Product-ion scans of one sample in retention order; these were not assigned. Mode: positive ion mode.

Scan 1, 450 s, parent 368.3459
data = [(130.155, 75), (132.981, 67), (184.218, 47), (197.887, 77), (218.255, 40), (234.936, 74), (252.883, 39), (262.851, 42), (268.974, 49), (274.196, 46), (275.096, 60), (278.069, 60), (305.822, 58), (311.160, 100), (325.336, 47), (352.128, 51), (364.921, 60), (366.688, 72)]

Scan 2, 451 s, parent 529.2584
data = [(107.968, 84), (112.013, 100), (143.963, 79), (163.967, 25), (184.893, 52), (199.155, 36), (203.089, 62), (209.049, 41), (212.090, 21), (224.879, 52), (228.009, 84), (242.854, 52), (254.208, 68), (293.940, 21), (347.806, 55), (411.396, 61), (421.435, 55), (450.292, 66), (465.332, 45), (526.531, 64), (527.395, 79), (527.427, 45)]

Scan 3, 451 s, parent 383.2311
data = [(151.154, 65), (182.891, 82), (184.891, 75), (232.141, 45), (261.742, 55), (283.263, 69), (293.132, 43), (305.287, 73), (324.321, 76), (343.142, 33), (356.192, 98), (364.306, 78), (367.233, 100)]

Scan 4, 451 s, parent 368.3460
data = [(128.955, 66), (173.105, 34), (184.896, 75), (187.128, 51), (197.985, 100), (198.148, 62), (245.123, 98), (324.332, 79), (338.951, 64), (350.826, 13), (365.983, 53), (366.314, 38)]

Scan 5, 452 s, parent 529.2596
data = [(99.071, 76), (121.102, 78), (158.968, 71), (175.038, 90), (178.169, 41), (185.896, 100), (195.045, 66), (198.958, 97), (210.017, 53), (212.177, 60), (227.021, 67), (247.907, 38), (252.864, 57), (267.254, 79), (296.278, 74), (297.819, 50), (329.250, 66), (348.998, 52), (358.193, 74), (371.176, 53), (403.194, 50), (443.288, 57), (475.358, 76), (483.354, 40), (521.088, 34), (527.308, 47), (527.349, 50), (527.419, 62)]

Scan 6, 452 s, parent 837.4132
data = [(177.111, 57), (200.872, 38), (209.867, 40), (226.953, 100), (261.143, 46), (274.908, 50), (275.209, 52), (284.809, 48), (304.126, 41), (307.852, 44), (311.266, 54), (343.285, 50), (352.838, 46), (362.936, 50), (371.149, 43), (376.285, 45), (376.837, 46), (433.682, 44), (435.221, 44), (442.140, 45), (481.339, 44), (534.788, 48), (548.666, 44), (565.108, 52), (656.593, 41), (687.573, 41), (720.881, 40), (834.618, 39)]

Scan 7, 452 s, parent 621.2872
data = [(107.970, 59), (158.960, 84), (193.018, 62), (216.920, 60), (226.952, 76), (260.941, 64), (262.116, 95), (275.232, 71), (281.972, 59), (283.035, 60), (311.290, 69), (328.820, 66), (340.364, 72), (353.815, 76), (357.151, 59), (360.891, 86), (363.080, 71), (444.017, 62), (460.322, 86), (466.479, 78), (520.484, 74), (554.382, 67), (606.356, 79), (613.093, 83), (618.439, 81), (619.105, 67), (619.391, 100), (619.450, 66)]

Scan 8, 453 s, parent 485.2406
data = [(117.059, 75), (148.126, 42), (159.852, 48), (199.023, 79), (206.016, 62), (216.920, 63), (234.909, 60), (267.062, 73), (277.137, 69), (303.728, 79), (355.201, 54), (395.119, 10), (407.064, 90), (460.950, 44), (471.353, 46), (475.554, 29), (482.300, 100), (483.267, 29)]

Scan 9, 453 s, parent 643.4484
data = [(102.000, 29), (118.996, 25), (121.011, 100), (122.991, 26), (137.014, 31), (138.018, 32), (153.001, 50), (158.955, 58), (171.014, 59), (175.056, 32), (184.897, 33), (282.965, 26), (283.270, 71), (284.272, 25), (292.931, 29), (301.215, 27), (340.353, 27), (373.299, 41), (391.304, 50), (392.315, 25), (418.340, 29), (560.406, 29), (639.867, 25), (640.481, 39), (640.522, 25), (641.403, 41), (641.449, 54), (641.600, 31)]

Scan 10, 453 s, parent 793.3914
data = [(151.108, 73), (163.066, 59), (190.093, 78), (200.951, 60), (209.078, 66), (227.057, 75), (228.959, 56), (252.874, 50), (266.838, 46), (280.090, 47), (300.069, 65), (301.205, 59), (353.789, 57), (381.309, 51), (401.945, 47), (405.849, 47), (439.358, 54), (453.160, 63), (462.327, 47), (494.722, 50), (505.394, 53), (526.276, 53), (532.205, 47), (601.509, 51), (617.388, 100), (729.531, 47), (789.528, 46), (790.503, 60)]

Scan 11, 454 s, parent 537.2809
data = [(156.133, 42), (175.111, 100), (189.770, 11), (196.772, 49), (200.976, 76), (211.990, 100), (221.013, 93), (226.949, 87), (252.880, 89), (278.029, 20), (290.799, 51), (313.196, 64), (357.155, 67), (368.317, 33), (383.153, 20), (447.459, 58), (511.916, 56), (511.992, 33), (512.790, 87), (513.110, 31), (513.380, 22), (513.493, 69), (513.976, 71), (514.215, 44), (514.314, 31), (514.391, 27), (535.382, 82), (535.477, 84)]

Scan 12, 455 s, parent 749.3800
data = [(111.088, 66), (132.979, 63), (135.002, 60), (155.107, 57), (158.968, 54), (226.958, 62), (236.152, 54), (322.192, 57), (369.927, 75), (372.185, 54), (412.334, 45), (414.264, 62), (442.229, 77), (478.836, 46), (531.095, 77), (545.362, 52), (548.135, 58), (554.298, 52), (554.870, 60), (565.113, 51), (573.866, 49), (666.457, 48), (705.680, 58), (718.495, 100), (722.277, 54), (745.617, 45), (746.982, 57), (747.586, 45)]

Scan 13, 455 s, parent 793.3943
data = [(159.083, 61), (177.105, 54), (184.891, 100), (197.004, 42), (226.954, 47), (233.080, 54), (262.080, 36), (283.257, 40), (284.843, 34), (297.095, 42), (301.205, 36), (305.172, 48), (318.975, 44), (320.248, 40), (369.208, 36), (371.161, 40), (375.329, 36), (388.839, 51), (388.878, 40), (393.144, 39), (401.750, 49), (449.250, 43), (503.405, 36), (619.423, 37), (716.352, 36), (789.556, 35), (791.030, 36), (791.601, 45)]

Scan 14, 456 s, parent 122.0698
data = [(106.066, 100), (107.075, 50)]

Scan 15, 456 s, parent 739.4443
data = [(107.963, 7), (133.982, 6), (145.954, 6), (175.955, 6), (183.198, 6), (184.889, 6), (214.990, 6), (235.251, 5), (262.168, 6), (272.068, 5), (366.307, 5), (376.309, 6), (377.093, 5), (378.795, 7), (381.296, 100), (382.299, 30), (385.177, 5), (385.217, 6), (385.243, 10), (409.260, 6), (488.188, 6), (499.399, 6), (537.388, 6), (730.984, 5), (735.511, 7), (737.429, 10), (737.499, 13), (737.645, 6)]

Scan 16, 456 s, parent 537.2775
data = [(104.055, 47), (106.025, 58), (108.051, 58), (121.065, 55), (133.082, 66), (148.109, 64), (167.071, 51), (173.076, 40), (179.071, 70), (257.114, 42), (283.280, 42), (284.330, 55), (310.308, 63), (318.808, 100), (331.250, 47), (342.324, 74), (371.207, 48), (385.225, 47), (392.836, 53), (401.255, 53), (417.230, 56), (478.323, 45), (480.327, 48), (494.550, 44), (504.294, 53), (521.253, 59), (534.605, 48), (535.355, 51)]

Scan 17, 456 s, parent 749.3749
data = [(133.085, 72), (135.002, 80), (156.068, 74), (182.897, 68), (184.888, 92), (231.012, 78), (265.163, 70), (305.103, 88), (320.856, 90), (329.861, 68), (340.214, 84), (359.215, 80), (386.226, 80), (388.784, 92), (391.189, 88), (409.296, 70), (415.194, 100), (421.215, 70), (494.324, 86), (565.412, 82), (636.690, 68), (683.416, 92), (684.395, 72), (685.410, 68), (687.715, 70), (691.447, 76), (718.954, 90), (745.588, 76)]

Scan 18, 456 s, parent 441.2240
data = [(181.804, 9), (193.027, 68), (227.177, 44), (245.220, 100), (270.166, 18), (291.017, 75), (305.100, 93), (311.291, 58), (311.315, 58), (314.808, 70), (325.114, 79), (326.335, 74), (334.882, 79), (363.221, 82), (438.245, 35), (438.404, 40), (438.745, 25)]

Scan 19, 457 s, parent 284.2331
data = [(97.067, 61), (116.105, 53), (144.142, 92), (153.111, 45), (190.868, 59), (219.207, 61), (244.234, 20), (266.124, 67), (281.128, 100), (282.140, 71)]

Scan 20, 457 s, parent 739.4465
data = [(107.964, 12), (167.081, 10), (176.976, 8), (195.001, 10), (197.978, 9), (208.825, 8), (226.959, 8), (252.991, 9), (261.073, 8), (265.961, 10), (311.292, 9), (325.337, 9), (336.144, 9), (337.854, 9), (370.176, 8), (378.327, 8), (381.296, 100), (382.302, 24), (385.232, 8), (421.240, 8), (435.242, 9), (455.226, 8), (521.385, 10), (564.362, 8), (624.501, 9), (736.508, 11), (736.830, 8), (737.500, 32)]

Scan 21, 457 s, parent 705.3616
data = [(109.101, 48), (129.986, 55), (156.016, 55), (159.976, 69), (190.124, 55), (200.957, 55), (227.043, 61), (240.136, 57), (286.144, 100), (306.151, 69), (313.201, 57), (322.166, 60), (332.135, 71), (343.186, 61), (347.243, 48), (350.155, 57), (401.264, 69), (429.297, 51), (462.297, 52), (479.255, 52), (493.285, 56), (533.796, 67), (585.448, 51), (600.769, 56), (628.730, 52), (648.440, 63), (700.915, 51), (703.663, 49)]

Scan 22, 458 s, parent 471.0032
data = [(108.078, 51), (111.086, 51), (115.022, 6), (116.061, 56), (121.965, 36), (128.140, 53), (172.113, 100), (173.119, 76), (174.128, 86), (179.007, 50), (208.084, 54), (221.043, 91), (226.893, 68), (246.950, 24), (268.855, 45), (301.215, 55), (303.933, 14), (361.062, 46), (469.278, 42), (469.369, 46)]

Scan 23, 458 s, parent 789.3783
data = [(173.056, 56), (199.195, 60), (205.089, 58), (207.100, 58), (229.068, 51), (233.087, 62), (235.115, 63), (243.941, 52), (252.093, 58), (261.079, 74), (279.086, 96), (280.092, 67), (296.927, 58), (297.099, 59), (335.141, 54), (346.205, 51), (356.298, 56), (363.081, 62), (381.349, 60), (549.269, 57), (617.412, 77), (647.447, 57), (726.966, 63), (729.528, 100), (730.571, 56), (785.549, 58), (786.578, 88), (787.595, 91)]

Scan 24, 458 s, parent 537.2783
data = [(123.080, 84), (125.050, 75), (137.096, 78), (143.014, 69), (170.999, 71), (173.074, 63), (181.997, 80), (220.833, 57), (226.941, 75), (236.122, 92), (272.062, 55), (290.783, 78), (297.243, 65), (299.064, 63), (299.298, 100), (319.267, 86), (322.986, 43), (338.861, 55), (341.312, 57), (379.990, 84), (384.223, 90), (394.159, 96), (403.239, 69), (528.850, 92), (533.336, 63), (534.596, 57), (535.254, 59), (535.641, 84)]

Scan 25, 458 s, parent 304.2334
data = [(109.107, 44), (212.237, 100), (212.984, 13), (246.109, 31), (259.032, 40), (283.127, 40), (289.170, 26), (290.121, 34), (292.966, 17)]

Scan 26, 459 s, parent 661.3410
data = [(162.907, 73), (184.886, 68), (184.905, 58), (202.070, 67), (216.091, 67), (232.977, 67), (265.063, 65), (282.176, 63), (301.889, 58), (304.145, 58), (311.287, 70), (325.980, 98), (342.803, 67), (406.210, 63), (439.217, 62), (450.922, 92), (519.278, 100), (551.328, 63), (567.368, 72), (618.468, 68), (621.962, 67), (626.338, 73), (633.987, 58), (641.425, 78), (643.458, 58), (647.437, 62), (655.850, 85), (659.443, 63)]

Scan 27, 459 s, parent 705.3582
data = [(123.086, 68), (135.076, 78), (198.956, 74), (199.962, 51), (216.086, 55), (226.951, 62), (237.111, 56), (244.131, 52), (276.125, 58), (282.049, 56), (286.138, 62), (291.917, 74), (322.150, 74), (323.168, 80), (347.785, 64), (350.153, 49), (352.798, 52), (407.198, 59), (434.286, 100), (435.309, 59), (464.303, 56), (595.823, 58), (606.431, 55), (637.027, 55), (637.283, 52), (641.480, 67), (703.426, 52), (703.491, 77)]

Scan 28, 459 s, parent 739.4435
data = [(164.984, 38), (177.040, 36), (178.116, 42), (211.190, 39), (226.956, 49), (233.037, 45), (241.102, 35), (265.965, 37), (279.139, 38), (301.212, 50), (302.782, 36), (346.794, 44), (363.062, 32), (371.153, 37), (381.295, 63), (400.124, 37), (404.740, 36), (445.773, 41), (458.293, 34), (484.756, 37), (522.412, 34), (542.049, 32), (569.124, 39), (591.667, 32), (601.462, 36), (686.448, 38), (736.505, 40), (737.514, 100)]

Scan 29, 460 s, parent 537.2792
data = [(109.096, 54), (120.075, 61), (129.933, 54), (129.985, 74), (142.993, 77), (154.071, 62), (158.966, 70), (166.082, 79), (170.970, 52), (173.074, 72), (184.881, 79), (201.019, 75), (212.241, 56), (226.953, 54), (251.001, 61), (280.807, 59), (306.137, 85), (332.182, 100), (369.201, 52), (400.288, 61), (423.195, 56), (470.197, 54), (476.310, 57), (524.133, 61), (529.290, 70), (534.504, 51), (535.337, 64), (535.379, 52)]

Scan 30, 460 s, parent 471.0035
data = [(114.892, 4), (116.053, 33), (128.145, 40), (129.983, 62), (140.135, 20), (160.001, 9), (168.972, 44), (172.115, 100), (173.117, 61), (191.069, 25), (209.084, 27), (221.043, 35), (269.861, 12), (285.029, 37), (286.037, 25), (327.865, 31), (348.356, 12), (349.100, 31), (385.300, 30), (394.800, 23)]

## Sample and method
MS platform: maXis
Preparation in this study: Compounds diluted from 10 mM DMSO stock into methanol to 10 µM; Kinetex C18 column, 7 min water-acetonitrile gradient with 0.1% formic acid, Bruker maXis qTOF, positive ESI, data-dependent MS/MS.
Run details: method: Bruker maXis qTOF, C18, positive ESI, data-dependent MS/MS; extract: methanol; run type: standard; material: 5-(3-Furan-2-yl-acryloyl)-2,2-dimethyl-4,6-dioxo-cyclohexanecarboxylic acid methyl ester
Study: Pretwick Phytochemical Library (NIH)
Repository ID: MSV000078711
